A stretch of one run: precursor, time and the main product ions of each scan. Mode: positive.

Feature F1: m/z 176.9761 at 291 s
m/z,relative abundance
96.934,276
137.088,264
157.961,176
159.965,442
176.978,999

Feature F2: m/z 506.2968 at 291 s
m/z,relative abundance
103.075,831
133.085,528
147.103,426
177.109,623
195.111,442
247.084,409
277.191,520
363.826,450
370.837,631
398.863,434
453.783,434
453.953,426
479.825,999
489.476,458
498.506,520
498.535,405
502.310,414
504.616,741

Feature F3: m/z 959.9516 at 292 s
m/z,relative abundance
137.053,409
564.961,568
570.874,560
612.759,712
673.618,447
774.167,696
790.330,999
796.852,310
814.085,530
818.207,469
827.650,303
851.568,333
860.576,235
882.628,409
893.109,371
919.639,447
957.512,545
957.973,613

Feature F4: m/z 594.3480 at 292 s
m/z,relative abundance
103.077,548
105.081,269
117.089,563
133.088,851
147.101,342
177.110,340
243.126,245
245.134,255
301.902,330
363.798,250
373.023,252
399.889,250
410.737,233
458.453,226
503.215,259
591.399,240
591.875,999
592.161,235

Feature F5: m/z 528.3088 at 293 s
m/z,relative abundance
103.072,999
133.084,994
161.113,493
177.113,493
199.102,691
250.914,579
254.151,461
313.875,556
368.885,628
405.307,506
446.897,456
495.852,574
499.491,479
500.786,574
504.257,475
504.821,619
507.495,791
525.835,782

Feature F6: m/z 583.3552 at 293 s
m/z,relative abundance
103.074,999
104.077,380
117.090,354
119.080,358
133.033,365
147.105,372
172.103,413
177.114,767
193.143,321
195.125,332
209.139,406
250.175,310
370.378,402
381.073,313
400.350,339
502.806,317
531.120,317
550.345,527

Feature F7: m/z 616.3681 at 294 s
m/z,relative abundance
103.076,216
161.113,191
165.097,198
205.145,222
265.034,191
265.160,196
327.208,347
338.201,207
345.186,202
365.065,194
416.232,283
416.435,218
462.303,214
473.297,249
513.718,189
613.897,311
614.414,254
616.367,999

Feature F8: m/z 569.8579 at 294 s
m/z,relative abundance
89.063,540
103.077,999
133.085,581
177.113,529
191.127,552
200.094,610
201.032,813
251.129,569
302.869,517
314.038,523
317.204,517
378.375,575
385.239,621
405.028,511
538.214,656
553.142,593
562.268,627
569.862,581

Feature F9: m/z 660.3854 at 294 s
m/z,relative abundance
89.057,178
103.090,222
104.078,144
109.100,149
117.090,300
131.103,190
221.148,178
233.140,160
235.155,143
285.161,148
377.803,213
400.331,163
423.069,153
461.753,206
593.763,148
657.924,235
658.428,146
660.395,999

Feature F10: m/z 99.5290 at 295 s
m/z,relative abundance
79.018,945
80.993,751
88.022,999
97.007,697
97.028,542

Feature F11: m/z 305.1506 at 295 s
m/z,relative abundance
223.920,648
249.902,730
251.086,358
252.893,751
266.999,854
270.921,999
300.112,489
303.134,592

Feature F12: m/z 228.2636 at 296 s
m/z,relative abundance
228.267,999

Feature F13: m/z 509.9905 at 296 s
m/z,relative abundance
103.078,370
263.904,418
302.345,374
321.837,314
325.158,348
350.971,318
433.852,370
433.933,481
443.807,400
464.144,363
464.856,296
471.875,366
489.703,488
490.149,351
498.492,662
499.000,296
502.271,303
507.493,999

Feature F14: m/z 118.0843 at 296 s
m/z,relative abundance
100.028,290
118.086,999

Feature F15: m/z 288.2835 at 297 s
m/z,relative abundance
176.899,169
192.859,87
204.902,121
211.951,181
216.118,120
222.907,152
228.892,89
230.245,290
230.925,149
248.941,258
248.997,167
251.122,22
266.897,53
266.926,121
266.949,112
282.879,129
282.922,138
288.287,999

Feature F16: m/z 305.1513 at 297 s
m/z,relative abundance
103.115,31
123.113,117
198.907,92
263.902,115
263.996,110
276.905,114
303.182,131
305.152,999

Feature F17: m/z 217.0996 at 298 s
m/z,relative abundance
169.945,999
175.970,871
198.951,451

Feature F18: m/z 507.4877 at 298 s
m/z,relative abundance
186.984,563
321.924,948
358.971,607
376.820,550
379.907,689
383.870,733
422.836,999
428.845,620
440.770,810
442.474,575
452.978,702
475.306,658
480.499,670
480.800,512
491.017,791
498.483,904
498.995,575
499.557,575

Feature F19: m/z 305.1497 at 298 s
m/z,relative abundance
208.980,939
215.884,414
226.921,686
247.206,757
251.083,535
276.908,565
283.928,939
285.283,999
287.159,666
288.921,545
297.009,908

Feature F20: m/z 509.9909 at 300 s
m/z,relative abundance
103.066,428
104.968,437
205.146,465
254.964,391
314.848,442
320.922,543
333.824,378
344.083,410
423.890,640
435.845,428
442.306,617
454.894,516
455.216,525
455.826,428
498.498,548
507.495,999
507.996,400
508.038,654

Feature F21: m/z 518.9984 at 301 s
m/z,relative abundance
89.059,498
147.101,240
159.086,211
160.114,204
180.070,251
188.096,279
215.139,224
217.120,245
268.891,206
273.862,242
321.936,245
360.254,249
451.498,236
480.459,227
498.490,999
499.121,206
507.489,679
508.015,435

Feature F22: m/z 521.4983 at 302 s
m/z,relative abundance
89.060,276
133.086,552
177.109,411
199.099,263
205.143,384
267.179,531
358.190,309
364.234,273
381.245,279
417.300,314
425.311,279
431.915,268
454.928,309
494.326,284
498.491,468
507.502,999
508.012,303
510.999,455

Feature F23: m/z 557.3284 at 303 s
m/z,relative abundance
103.074,301
117.090,360
118.093,92
121.085,121
133.087,313
165.118,112
177.110,222
254.118,98
272.897,94
278.832,107
299.190,93
499.327,105
536.298,92
553.997,123
554.343,95
554.856,146
555.332,329
557.335,999

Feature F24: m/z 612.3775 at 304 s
m/z,relative abundance
89.054,313
103.075,999
117.088,350
134.093,214
145.063,201
191.130,221
267.160,232
277.203,204
279.186,291
282.176,214
303.176,212
329.197,217
335.306,206
488.815,260
569.316,217
579.366,290
579.862,212
593.344,274

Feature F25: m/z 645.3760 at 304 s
m/z,relative abundance
103.076,999
149.115,462
177.121,557
178.130,388
224.127,590
253.146,467
254.169,433
267.977,458
270.964,599
383.269,462
435.260,640
441.777,417
446.086,491
566.076,462
630.060,566
642.894,619
642.931,892
643.412,652

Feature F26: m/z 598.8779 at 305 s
m/z,relative abundance
89.057,423
101.058,264
117.090,310
177.111,806
313.003,264
373.967,325
437.431,316
461.785,251
476.333,264
476.983,300
479.282,251
485.308,267
519.208,325
529.788,337
541.843,389
552.913,380
560.817,251
598.884,999

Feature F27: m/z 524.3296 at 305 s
m/z,relative abundance
104.080,295
191.127,440
272.153,286
282.862,307
358.042,292
377.212,261
397.359,261
404.448,326
440.810,280
451.976,298
453.802,258
456.448,430
474.936,267
498.518,267
505.798,323
507.507,999
516.504,652
522.770,584

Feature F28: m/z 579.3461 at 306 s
m/z,relative abundance
113.061,123
127.074,156
192.110,164
265.089,222
301.156,121
359.862,157
401.004,106
445.009,108
462.932,114
493.817,157
533.817,129
534.783,126
546.202,149
560.000,118
560.799,108
563.071,121
577.249,133
579.350,999

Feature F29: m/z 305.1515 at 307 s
m/z,relative abundance
91.055,999
208.879,518
223.960,336
272.296,182
278.918,788
289.158,730

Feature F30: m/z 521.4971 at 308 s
m/z,relative abundance
103.078,523
111.045,330
273.192,374
301.912,356
329.372,410
333.800,400
356.236,360
386.882,378
460.468,370
465.823,381
467.889,360
498.508,734
502.829,360
507.498,999
508.008,698
509.026,334
518.998,788
519.325,527

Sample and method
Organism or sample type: Homo sapiens
MS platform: maXis
Study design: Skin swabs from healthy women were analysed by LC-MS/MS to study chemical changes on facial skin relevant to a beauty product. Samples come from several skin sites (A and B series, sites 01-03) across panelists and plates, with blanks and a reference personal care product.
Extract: ethanol-water 1:1
Clinical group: healthy
Method: C18 reverse phase, ESI positive, maXis
Material: facial skin swab
Title: Shiseido skin samples
